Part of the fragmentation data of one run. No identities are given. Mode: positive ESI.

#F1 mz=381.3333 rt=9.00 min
116.9726;54
125.0343;16
184.8834;54
185.8876;46
201.0177;49
209.9136;56
232.0684;53
263.0055;76
272.0642;49
307.1791;33
316.1494;80
337.8664;60
339.8541;63
339.8834;9
354.1851;70
356.8389;78
358.8132;28
367.2598;39
377.0274;33
379.4051;27
381.3351;999

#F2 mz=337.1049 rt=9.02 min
123.1189;573
174.1477;348
190.8988;427
212.2242;786
227.2182;763
251.9056;595
255.8873;640
278.8941;539
285.8794;180
298.3105;359
319.2925;404
319.8860;595
337.1017;999

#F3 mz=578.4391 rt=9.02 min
115.1180;237
174.1451;244
216.9183;157
239.1506;197
280.0307;160
343.7721;131
359.2238;211
377.0853;160
386.7589;208
405.2562;164
409.7468;171
425.7346;98
442.3085;146
443.3125;120
463.3019;106
476.9526;160
484.7251;131
486.7668;117
496.1008;124
512.6642;95
518.6275;186
547.6486;131
549.0685;200
575.4169;255
576.4857;164
578.4476;999

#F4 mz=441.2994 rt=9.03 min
107.9637;276
138.9832;252
162.9051;204
173.1524;170
186.8838;267
200.0466;204
208.8380;204
208.8581;131
209.0104;136
209.2634;121
214.2477;281
216.9241;213
231.1065;238
232.1261;189
260.0800;29
315.1925;97
346.7903;150
371.2444;184
383.2136;238
383.2408;189
401.2923;136
405.3726;165
441.2976;999

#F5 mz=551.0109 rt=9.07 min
119.9565;519
170.9307;733
177.1091;586
185.8877;519
187.1692;933
191.8985;559
276.2579;825
279.9810;466
285.0029;599
293.9047;639
297.8268;586
298.3450;559
330.8624;639
332.0821;746
357.2862;533
360.3703;533
369.2323;905
384.7362;559
433.8912;719
463.8158;533
484.7079;493
485.8071;506
523.1877;599
528.0005;533
536.9923;693
538.0012;999
546.7236;480
549.3577;599

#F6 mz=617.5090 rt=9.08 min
86.0585;91
87.0462;90
133.0893;94
135.1314;105
175.0955;236
177.1116;70
184.8900;128
216.9213;75
221.1935;99
263.1487;88
280.1721;154
280.2337;68
281.1589;87
281.1876;106
286.1820;76
304.1901;75
362.3434;145
363.3419;68
406.4778;73
407.3681;81
490.2776;93
515.4589;85
600.3745;108
600.4863;999
601.4772;275
602.4938;117
615.6190;71
615.9297;90

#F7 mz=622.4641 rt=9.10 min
150.9362;150
162.9050;122
168.0321;96
184.8943;183
190.9010;100
201.0657;111
203.1288;129
215.0865;118
226.9516;107
284.8145;120
289.1255;157
291.8701;92
296.8737;96
298.8671;135
356.8879;111
366.3452;161
410.7657;98
441.2933;92
453.7455;98
504.6612;96
523.1649;105
552.7408;100
557.7532;109
558.2791;96
602.4803;98
603.4814;94
619.4449;116
622.4627;999

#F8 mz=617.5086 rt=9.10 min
140.0680;150
162.9126;134
168.0450;236
214.9261;185
243.9427;137
251.2278;144
259.1350;179
264.8044;156
280.7965;137
284.8196;239
302.8221;233
344.7681;188
347.2235;144
354.9339;150
362.3431;156
365.3462;166
413.7769;188
416.8681;137
449.3142;131
550.4904;182
563.7270;137
577.9330;223
595.3582;140
600.4366;204
600.4836;999
600.5450;182
601.4758;271
615.4070;156

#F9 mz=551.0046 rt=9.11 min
80.9471;655
113.0605;952
132.9908;843
137.1098;780
184.8862;827
187.0251;765
190.9016;640
216.9309;874
248.9171;749
256.9666;640
267.0575;718
285.2747;718
295.8880;796
300.9362;999
304.2942;780
316.8463;780
365.7491;671
384.7361;780
439.7370;749
446.7222;734
453.9445;843
483.4087;812
523.3377;780
528.9922;671
531.9867;890
538.4854;655
538.9976;734
548.8498;702

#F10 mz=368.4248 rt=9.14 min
90.9773;59
184.8997;51
195.1730;44
198.8618;29
199.9642;65
235.9397;69
243.8497;55
252.8722;76
254.8645;62
274.8917;41
284.2957;58
284.8150;54
285.0801;26
285.2999;41
318.3769;46
322.7977;47
326.3434;36
328.2351;12
330.1504;68
345.0525;46
349.4200;33
366.1409;51
366.3722;205
368.4253;999

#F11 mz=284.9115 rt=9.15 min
80.9489;712
116.9727;351
133.9715;416
134.8935;102
192.8746;638
194.8648;555
210.8855;472
215.8774;462
216.9243;416
217.8740;185
220.8685;481
233.8980;971
239.1477;481
240.0801;213
240.8724;444
243.8807;537
245.1646;583
251.8111;213
251.9121;240
252.2025;166
256.8870;361
261.8956;999
279.9114;638
280.3071;55
280.8932;592
283.2279;500
283.2571;490

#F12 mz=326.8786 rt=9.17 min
90.9773;999
133.0436;276
158.9606;319
180.9368;269
184.8864;446
217.8801;361
220.8657;305
230.8619;128
233.9045;376
243.8846;418
245.8812;312
256.8777;439
258.8825;390
261.8894;482
261.9032;347
263.8835;85
279.9048;595
281.9039;503
285.9033;248
288.8251;305
303.7260;128
305.9127;319
325.2365;354
325.2779;397

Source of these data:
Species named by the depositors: Homo sapiens
Mass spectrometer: maXis
Sample: method: UPLC-Q-TOF maXis positive mode; material: personal beauty product
Project: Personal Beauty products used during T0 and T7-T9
